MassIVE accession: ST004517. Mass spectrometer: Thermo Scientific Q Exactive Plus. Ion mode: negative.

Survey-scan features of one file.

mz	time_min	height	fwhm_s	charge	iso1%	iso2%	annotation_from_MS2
331.0553	0.78	1.6e6	2	-	-	-
294.0835	0.78	1.4e6	3	-	-	-
260.0892	0.78	1.3e6	4	-	-	-
110.8990	0.78	1.2e6	3	-	-	-
176.0567	0.78	1.2e6	4	-	-	-
215.0331	0.79	2.8e8	3	1	6	32
317.0648	0.79	1.1e7	3	1	10	31
377.0861	0.79	9.1e6	3	1	13	31
245.0437	0.79	8.5e6	3	-	-	-
239.0777	0.79	6.6e6	3	-	-	-	C8H15O8-
124.9915	0.79	6.0e6	3	-	-	-
291.0491	0.79	5.2e6	3	-	-	-
326.1096	0.79	5.1e6	3	-	-	-
449.1072	0.79	4.9e6	4	1	17	28
318.0504	0.79	4.3e6	4	-	-	-
233.0782	0.79	4.2e6	3	-	-	-
110.9853	0.79	4.2e6	4	-	-	-
229.0123	0.79	4.1e6	3	-	-	-
298.1147	0.79	4.0e6	3	-	-	-
155.0464	0.79	3.4e6	2	-	-	-
488.1627	0.79	3.1e6	4	1	27	-
247.0408	0.79	2.7e6	2	-	-	-
369.0679	0.79	2.5e6	5	1	13	-
250.9944	0.79	2.4e6	3	-	-	-
266.9683	0.79	2.3e6	3	-	-	-
243.0183	0.79	2.2e6	4	-	-	-
581.1495	0.79	2.1e6	4	-	-	-
362.0710	0.79	2.1e6	5	-	-	-
304.0713	0.79	2.0e6	3	-	-	-
560.1838	0.79	1.9e6	6	-	-	-
340.0890	0.79	1.9e6	3	-	-	-
466.1241	0.79	1.6e6	3	-	-	-
231.0095	0.79	1.5e6	3	-	-	-
190.0726	0.79	1.4e6	4	-	-	-
87.0082	0.79	1.3e6	3	-	-	-
474.1469	0.79	1.3e6	4	-	-	-
204.0517	0.79	1.2e6	6	-	-	-
193.0355	0.80	3.1e8	3	1	6	1	C6H9O7-
165.0406	0.80	1.9e8	3	1	5	-	C5H9O6-
195.0512	0.80	5.4e7	4	1	6	1
185.0225	0.80	2.3e7	4	1	6	31
225.0619	0.80	2.3e7	4	1	8	-
386.1308	0.80	1.6e7	2	-	-	-
113.0245	0.80	1.1e7	4	1	5	-
387.0785	0.80	8.5e6	3	-	-	-
502.1420	0.80	5.6e6	2	-	-	-
359.0838	0.80	4.9e6	4	-	-	-
373.0992	0.80	4.5e6	3	-	-	-
347.0755	0.80	4.5e6	4	-	-	-
357.1044	0.80	4.2e6	4	1	16	-
535.1525	0.80	3.1e6	3	-	-	-
387.1150	0.80	2.8e6	4	-	-	-
247.0940	0.80	2.1e6	3	-	-	-
223.0462	0.80	2.0e6	4	-	-	-
607.1733	0.80	1.8e6	3	-	-	-
94.9809	0.80	1.8e6	3	-	-	-
143.0351	0.80	1.5e6	7	-	-	-
458.1525	0.80	1.4e6	5	-	-	-
319.0799	0.80	1.4e6	4	-	-	-
349.0720	0.80	1.3e6	5	-	-	-
539.1385	0.80	1.3e6	4	1	24	33
278.0883	0.80	1.2e6	3	-	-	-
211.0462	0.80	1.2e6	3	-	-	-
256.0596	0.81	1.4e8	3	1	8	31
179.0564	0.81	6.8e7	4	1	6	1
308.0991	0.81	5.6e7	3	1	11	-	C11H18NO9-
135.0301	0.81	4.0e7	3	-	-	-
283.0786	0.81	2.8e7	2	-	-	-
414.1257	0.81	2.5e7	3	-	-	-
418.1126	0.81	1.6e7	3	1	15	33
175.0250	0.81	1.6e7	4	1	6	-	C6H7O6-
428.1413	0.81	1.5e7	3	1	13	-	C15H26NO13-
300.0398	0.81	1.3e7	3	1	7	-
576.1786	0.81	1.3e7	3	-	-	-
400.1464	0.81	8.7e6	3	-	-	-
356.1202	0.81	8.6e6	3	-	-	-
367.1361	0.81	8.3e6	3	-	-	-
131.0351	0.81	6.9e6	4	1	7	-
221.0305	0.81	5.6e6	3	-	-	-
529.1893	0.81	4.7e6	3	1	17	-
101.0244	0.81	4.5e6	7	-	-	-
163.0251	0.81	3.6e6	4	-	-	-
339.1412	0.81	3.5e6	4	-	-	-
237.0619	0.81	3.3e6	4	-	-	-
507.1503	0.81	3.1e6	2	-	-	-
351.0574	0.81	3.0e6	3	-	-	-
459.1362	0.81	2.8e6	4	-	-	-
152.9865	0.81	2.8e6	3	-	-	-
353.1205	0.81	2.7e6	3	-	-	-
242.0521	0.81	2.6e6	4	-	-	-
396.1154	0.81	2.3e6	2	-	-	-
332.0755	0.81	1.6e6	4	-	-	-
341.1092	0.81	1.6e6	4	-	-	-
549.1680	0.81	1.3e6	4	-	-	-
359.1199	0.81	1.2e6	4	-	-	-
266.0885	0.83	3.2e7	3	1	10	-	C9H16NO8-
220.0829	0.83	1.3e7	3	1	8	-	C8H14NO6-
119.0350	0.83	1.0e7	4	1	5	-
191.0564	0.83	6.2e6	3	-	-	-
398.1308	0.83	5.1e6	4	1	12	-
327.0937	0.83	5.0e6	4	1	16	-
207.0513	0.83	3.8e6	7	-	-	-
333.1419	0.83	3.4e6	2	-	-	-
275.0890	0.83	2.5e6	2	-	-	-
157.0144	0.83	2.5e6	8	-	-	-
236.0779	0.83	2.4e6	3	-	-	-
456.1361	0.83	2.3e6	2	-	-	-
100.0404	0.83	2.0e6	3	-	-	-
217.0832	0.83	1.7e6	4	-	-	-
591.1784	0.83	1.6e6	5	-	-	-
411.0778	0.83	1.3e6	5	-	-	-
177.0407	0.84	5.2e7	5	1	7	1
149.0457	0.84	2.8e7	8	1	5	-
235.0463	0.84	1.8e7	3	-	-	-	C8H11O8-
174.0410	0.84	1.2e7	4	-	-	-
209.0670	0.84	7.2e6	5	1	7	-	C7H13O7-
163.0615	0.84	3.8e6	7	-	-	-
355.0888	0.84	2.4e6	6	-	-	-
370.1359	0.84	1.9e6	5	-	-	-
267.0730	0.84	1.7e6	8	-	-	-
221.0670	0.84	1.5e6	8	-	-	-
354.1048	0.84	1.4e6	6	-	-	-
105.0193	0.84	1.4e6	5	-	-	-
325.0781	0.84	1.3e6	5	-	-	-
517.1417	0.84	1.2e6	5	-	-	-
445.1567	0.85	9.8e7	3	-	-	-	C16H29O14-
147.0301	0.85	9.3e7	3	-	-	-
133.0144	0.85	7.4e7	3	-	-	-	C4H5O5-
435.1279	0.85	2.7e7	4	-	-	-
369.1043	0.85	2.0e7	5	1	13	-	C13H21O12-
203.0677	0.85	1.9e7	5	-	-	-
151.0263	0.85	1.7e7	4	-	-	-
111.0201	0.85	1.7e7	3	-	-	-
129.0195	0.85	1.6e7	3	-	-	-
188.0568	0.85	1.4e7	4	1	7	-	N-acetyl-dl-glutamic acid, C7H11NO5 [M-H]-
191.0201	0.85	1.3e7	4	1	7	-
665.2517	0.85	1.0e7	2	1	28	9
202.0724	0.85	9.4e6	3	1	10	-
607.2100	0.85	8.5e6	3	-	-	-	C22H39O19-
290.0886	0.85	7.5e6	4	-	-	-	C11H16NO8-
159.0301	0.85	6.4e6	5	-	-	-
399.1513	0.85	6.1e6	2	-	-	-
161.0457	0.85	5.3e6	12	1	6	-
359.0755	0.85	4.8e6	5	-	-	-
243.0626	0.85	4.7e6	3	1	9	-
827.3289	0.85	3.7e6	2	1	38	11
145.0145	0.85	2.7e6	4	-	-	-
194.9972	0.85	2.6e6	3	-	-	-
503.1990	0.85	2.5e6	2	-	-	-
160.0617	0.85	2.5e6	5	-	-	-
85.0296	0.85	2.4e6	9	-	-	-
289.0684	0.85	2.1e6	3	-	-	-
597.1813	0.85	2.1e6	4	-	-	-
655.2230	0.85	2.1e6	3	-	-	-
103.0402	0.85	1.8e6	3	-	-	-
173.0570	0.85	1.6e6	6	-	-	-
528.1942	0.85	1.6e6	2	-	-	-
279.1082	0.85	1.6e6	2	-	-	-
361.0725	0.85	1.3e6	6	-	-	-
251.0783	0.85	1.2e6	5	-	-	-
231.0990	0.85	1.2e6	4	-	-	-
532.1890	0.85	1.2e6	5	-	-	-
103.0038	0.86	6.7e6	4	-	-	-
128.0355	0.86	6.0e6	6	-	-	-
159.0665	0.86	4.1e6	5	-	-	-	C7H11O4-
217.0358	0.86	3.1e6	4	-	-	-
182.0462	0.86	2.7e6	5	-	-	-
357.0768	0.86	2.3e6	5	1	14	-
222.0407	0.86	1.3e6	4	-	-	-
89.0245	0.88	1.9e7	7	1	4	-
173.0094	0.88	1.5e6	5	-	-	-
87.0087	0.89	4.1e6	8	-	-	-
310.1148	0.89	3.8e6	4	1	12	-
269.0882	0.89	2.8e6	4	1	10	-	C9H17O9-
189.0408	0.89	2.6e6	6	-	-	-
133.0508	0.90	5.2e6	4	-	-	-
489.1831	0.90	3.5e6	4	1	21	-	C18H33O15-
142.0511	0.90	3.4e6	4	-	-	-	C6H8NO3-
179.0023	0.90	1.2e6	4	-	-	-
130.0875	0.91	3.0e6	4	-	-	-
218.9972	0.91	1.6e6	8	-	-	-	C7H7O6S-
130.0511	0.91	1.5e6	7	-	-	-
241.0834	0.91	1.5e6	7	1	10	-	C10H13N2O5-
277.0601	0.91	1.3e6	5	-	-	-
117.0194	0.93	3.6e7	3	1	4	1
517.1781	0.93	2.9e6	5	1	19	-
287.0889	0.93	2.6e6	7	1	12	-	C11H15N2O7-
338.1097	0.93	1.6e6	5	1	14	-	C12H20NO10-
115.0038	0.94	4.7e6	5	1	4	-
329.0817	0.97	1.3e6	9	-	-	-
89.0245	1.03	6.7e6	8	-	-	-
164.0720	1.03	1.7e6	4	1	9	-	Phenylalanine, C9H11NO2 [M-H]-
133.0143	1.23	7.1e6	5	1	4	1
175.0613	1.24	1.9e7	4	1	7	1
369.1041	1.24	8.5e6	3	1	13	-
575.2196	1.25	1.8e6	2	-	-	-
147.0301	1.27	1.5e8	2	1	5	1
151.0263	1.27	6.8e7	2	1	6	-
445.1567	1.27	6.7e7	4	1	18	4
89.0245	1.27	5.2e7	2	1	3	1
129.0195	1.27	2.3e7	2	1	4	-
135.0315	1.27	2.0e7	3	1	5	-
489.1832	1.27	1.7e7	2	1	21	5	C18H33O15-
547.1889	1.27	1.5e7	2	-	-	-	C20H35O17-
111.0201	1.27	1.3e7	3	1	4	5
191.0201	1.27	1.1e7	2	1	8	-	Citric acid, C6H8O7 [M-H]-
202.0724	1.27	9.0e6	2	1	9	7	C8H12NO5-
551.1851	1.27	8.4e6	2	1	23	5
174.0410	1.27	8.3e6	3	1	7	-
203.0677	1.27	6.8e6	3	1	9	-
607.2099	1.27	6.6e6	4	1	23	6	C22H39O19-
155.0100	1.27	5.7e6	3	1	4	-
528.1942	1.27	5.4e6	2	1	21	-
148.0440	1.27	5.1e6	4	-	-	-
333.0945	1.27	3.9e6	2	-	-	-
103.0038	1.27	3.2e6	3	-	-	-
603.2265	1.27	2.8e6	2	1	24	-
602.2310	1.27	2.8e6	2	-	-	-
353.0731	1.27	2.7e6	3	-	-	-
101.0245	1.27	2.7e6	4	-	-	-
138.0198	1.27	2.7e6	3	-	-	-
290.0886	1.27	2.6e6	4	1	12	-
154.0148	1.27	2.5e6	3	-	-	-
391.1001	1.27	2.3e6	2	-	-	-
103.0402	1.27	2.2e6	2	-	-	-
122.0249	1.27	2.1e6	3	-	-	-
560.2022	1.27	1.9e6	3	-	-	-
145.0145	1.27	1.9e6	3	-	-	-
163.0614	1.27	1.8e6	3	1	6	-
709.2416	1.27	1.7e6	2	-	-	-
203.0201	1.27	1.5e6	2	-	-	-
85.0296	1.27	1.5e6	2	-	-	-
167.0213	1.27	1.5e6	2	-	-	-
207.0513	1.27	1.5e6	4	-	-	-
713.2378	1.27	1.5e6	2	-	-	-
110.0248	1.27	1.3e6	3	-	-	-
690.2479	1.27	1.3e6	2	-	-	-
561.2046	1.27	1.2e6	3	1	30	-
243.0626	1.28	7.0e6	3	1	9	2
133.0508	1.28	5.6e6	3	1	6	-
399.1512	1.28	5.0e6	5	1	18	3	C15H27O12-
160.0440	1.28	3.9e6	3	-	-	-
289.0682	1.28	3.6e6	3	1	17	8
160.0617	1.28	3.2e6	3	-	-	-
161.0457	1.28	2.7e6	6	1	9	-
217.0357	1.28	1.7e6	4	-	-	-	C8H9O7-
533.2095	1.28	1.3e6	3	-	-	-
89.0246	1.29	1.2e7	2	1	12	3
188.0566	1.32	2.2e7	5	1	7	1
588.2151	1.32	1.4e6	5	1	25	8
205.0356	1.33	1.2e6	4	1	7	-	C7H9O7-
180.0667	1.35	4.2e7	4	1	10	-
159.0664	1.35	3.0e7	5	1	8	1
245.1145	1.35	3.3e6	4	1	10	-	C10H17N2O5-
580.2250	1.36	5.6e6	4	1	27	6	C24H38NO15-
462.1469	1.36	2.0e6	9	1	16	5
189.0407	1.37	2.8e6	5	1	8	-	C7H9O6-
303.0837	1.37	1.9e6	5	1	14	-	spaglumic acid, C11H16N2O8 [M-H]-
517.1780	1.39	1.8e6	5	1	18	5
205.0720	1.39	1.2e6	5	1	8	-	C8H13O6-
495.1837	1.40	2.2e6	5	1	19	-
130.0511	1.40	1.3e6	6	1	6	-
115.0038	1.43	4.1e6	5	1	4	1
164.0719	1.43	1.3e6	16	-	-	-	Phenylalanine, C9H11NO2 [M-H]-
260.0237	1.44	8.1e6	4	1	10	4
175.0250	1.45	4.1e6	6	1	6	1
292.1042	1.45	1.3e6	5	1	12	-	C11H18NO8-
147.0300	1.47	1.6e7	5	1	6	1
282.0847	1.47	2.0e6	5	1	9	1
117.0194	1.47	5.4e7	5	1	5	1
273.0732	1.48	4.5e6	6	1	10	1
142.0511	1.48	4.0e6	5	1	7	-
227.0677	1.48	3.3e6	6	1	8	1
345.0943	1.48	1.4e6	5	1	14	3	C13H17N2O9-
222.0411	1.49	4.3e6	6	1	11	1
267.0738	1.49	1.9e6	6	1	11	2
173.0933	1.50	2.7e6	5	1	8	-	C7H13N2O3-
130.0511	1.50	1.4e6	3	-	-	-
103.0401	1.53	1.7e6	5	1	4	-
231.0989	1.55	1.4e6	5	1	8	-
245.1145	1.57	3.4e6	5	1	11	1	C10H17N2O5-
827.3283	1.58	3.5e6	12	1	34	12
130.0874	1.59	9.9e6	7	1	6	-
188.0566	1.59	1.4e6	5	1	8	-
161.0456	1.61	6.6e6	3	1	7	1	C6H9O5-
133.0507	1.61	1.6e6	5	1	5	-
218.1036	1.61	1.4e6	25	1	9	-	pantothenic acid, C9H17NO5 [M-H]-
125.0357	1.65	3.8e6	7	1	5	1
266.0897	1.65	1.3e6	6	1	10	-
89.0245	1.70	1.9e6	5	-	-	-
251.0788	1.72	5.4e6	6	1	11	1
182.0462	1.74	2.0e6	8	1	8	-
89.0246	1.79	1.7e6	3	-	-	-
89.0245	1.85	1.7e6	8	-	-	-
495.1705	1.88	1.7e6	5	1	19	7
478.1803	1.88	1.3e6	6	1	21	8
267.0738	1.91	1.8e6	8	1	11	1	C10H11N4O5-
103.0401	1.92	2.8e6	6	1	4	1
89.0245	2.00	1.6e6	2	-	-	-
147.0664	2.07	2.6e6	4	-	-	-	C6H11O4-
147.0664	2.10	3.2e6	4	1	7	1	C6H11O4-
89.0245	2.12	1.7e6	13	-	-	-
665.2511	2.13	8.8e6	9	1	28	8
218.9970	2.13	1.2e6	7	1	7	4
503.1984	2.30	2.1e6	31	1	21	-
89.0244	2.37	1.6e6	11	-	-	-
164.0718	2.38	3.5e6	3	-	-	-
165.0418	2.41	1.3e6	10	1	7	-
89.0245	2.43	1.6e6	3	-	-	-
115.0400	2.47	1.6e6	9	1	6	-
89.0245	2.48	1.5e6	3	-	-	-
277.0864	2.49	1.2e6	7	1	11	5
164.0717	2.51	1.0e7	7	1	10	-	C9H10NO2-
89.0244	2.57	1.6e6	3	-	-	-
287.0885	2.61	8.8e6	9	-	-	-	C11H15N2O7-
241.0831	2.61	4.5e6	9	1	11	1
89.0244	2.61	1.7e6	3	-	-	-
304.0787	2.63	5.1e6	10	1	11	2
406.1620	2.63	1.4e6	7	1	21	3
164.0717	2.67	2.9e7	9	1	10	-
89.0244	2.70	1.7e6	5	-	-	-
89.0245	2.89	1.5e6	13	-	-	-
89.0244	3.07	1.5e6	7	-	-	-
89.0244	3.12	1.4e6	4	-	-	-
89.0244	3.18	1.5e6	6	-	-	-
225.0882	3.19	1.2e6	9	1	10	1	C10H13N2O4-
187.1089	3.22	3.5e6	7	1	9	1
89.0244	3.31	1.5e6	10	-	-	-
259.1300	3.36	1.3e6	8	1	11	1	C11H19N2O5-
218.1034	3.40	9.1e6	9	1	10	1
281.0991	3.40	1.2e6	11	1	10	2
89.0244	3.42	1.5e6	5	-	-	-
89.0244	3.48	1.4e6	2	-	-	-
89.0244	3.59	1.4e6	3	-	-	-
89.0244	3.65	1.5e6	6	-	-	-
187.1089	3.68	2.1e6	6	1	8	1
89.0244	3.75	1.5e6	5	-	-	-
665.2508	3.82	1.2e6	12	1	28	-
206.0459	3.89	1.4e6	5	1	12	-
89.0244	4.01	1.2e6	2	-	-	-
357.0763	4.04	1.8e6	10	1	15	4	C14H17N2O7S-
89.0244	4.04	1.4e6	3	-	-	-
89.0245	4.13	1.4e6	4	-	-	-
885.3971	4.13	1.2e6	16	1	36	12
117.0557	4.14	2.1e7	5	1	0	1
118.0590	4.14	1.2e6	5	1	2	-
89.0244	4.16	1.6e6	4	-	-	-
149.0277	4.19	2.2e6	3	-	-	-
242.0129	4.20	1.7e6	4	1	9	5	C9H8NO5S-
149.0277	4.22	2.6e6	2	1	5	4
89.0244	4.25	1.5e6	4	-	-	-
143.0714	4.30	3.5e6	6	-	-	-
161.0820	4.39	2.2e6	4	1	7	-	C7H13O4-
143.0713	4.40	9.7e6	5	1	8	1	C7H11O3-
123.0451	4.44	2.9e6	4	1	7	-
158.0823	4.48	1.2e6	4	-	-	-
203.0827	4.52	2.6e7	4	1	12	-
407.1724	4.52	2.7e6	3	1	26	3
329.0813	4.54	8.7e6	3	1	14	4
89.0244	4.54	1.5e6	25	-	-	-
227.1402	4.55	2.9e6	24	1	12	-
251.1138	4.55	1.5e6	3	1	11	-
181.0506	4.57	2.3e7	4	1	10	1
343.0969	4.64	1.4e6	3	1	14	4	C14H19N2O6S-
253.0830	4.68	1.3e7	3	1	11	1	C11H13N2O5-
158.0823	4.69	1.4e6	3	1	7	-
190.0544	4.75	3.0e6	4	1	7	4	N-acetyl-dl-methionine, C7H13NO3S [M-H]-
373.1728	4.77	2.4e6	4	1	16	2
89.0244	4.77	1.4e6	15	-	-	-
325.0679	4.83	1.3e6	3	1	14	-	C13H13N2O8-
138.0197	4.85	7.1e6	4	1	6	1
94.0298	4.85	5.3e6	4	1	5	-	C5H4NO-
209.0932	4.90	1.4e7	3	1	11	-	C10H13N2O3-
273.0076	4.90	1.7e6	17	1	11	4	C10H9O7S-
165.1033	4.90	1.5e6	3	1	9	-
129.0558	4.97	6.3e6	6	1	6	1
175.0612	5.07	6.2e6	4	1	7	1	2-Isopropylmalic acid, C7H12O5 [M-H]-
239.1038	5.08	2.5e6	3	1	11	-
89.0244	5.08	1.3e6	9	-	-	-
137.0244	5.10	1.4e6	4	-	-	-
137.0244	5.13	1.7e6	2	1	7	-
295.1399	5.13	1.6e6	3	1	13	2
89.0245	5.20	1.3e6	3	-	-	-
303.0182	5.21	5.2e6	3	1	12	4
181.0508	5.25	2.4e6	3	-	-	-
161.0821	5.27	2.2e6	4	1	7	1	C7H13O4-
89.0244	5.31	1.3e6	5	-	-	-
267.0986	5.34	8.1e6	3	1	13	1
258.9919	5.34	1.2e6	4	1	9	5	C9H7O7S-
239.9974	5.39	1.9e6	4	1	10	4
181.0507	5.44	1.7e7	4	1	10	1
405.2241	5.46	8.5e6	8	1	20	3
273.0074	5.47	1.1e7	4	1	10	4
129.0557	5.48	6.3e6	6	1	6	1
245.0125	5.48	1.2e6	3	1	9	4	C9H9O6S-
165.0193	5.49	1.7e6	4	-	-	-
89.0244	5.49	1.5e6	10	-	-	-
165.0193	5.54	2.7e6	4	-	-	-
89.0244	5.54	1.4e6	11	-	-	-
472.2451	5.58	1.3e7	3	1	27	5
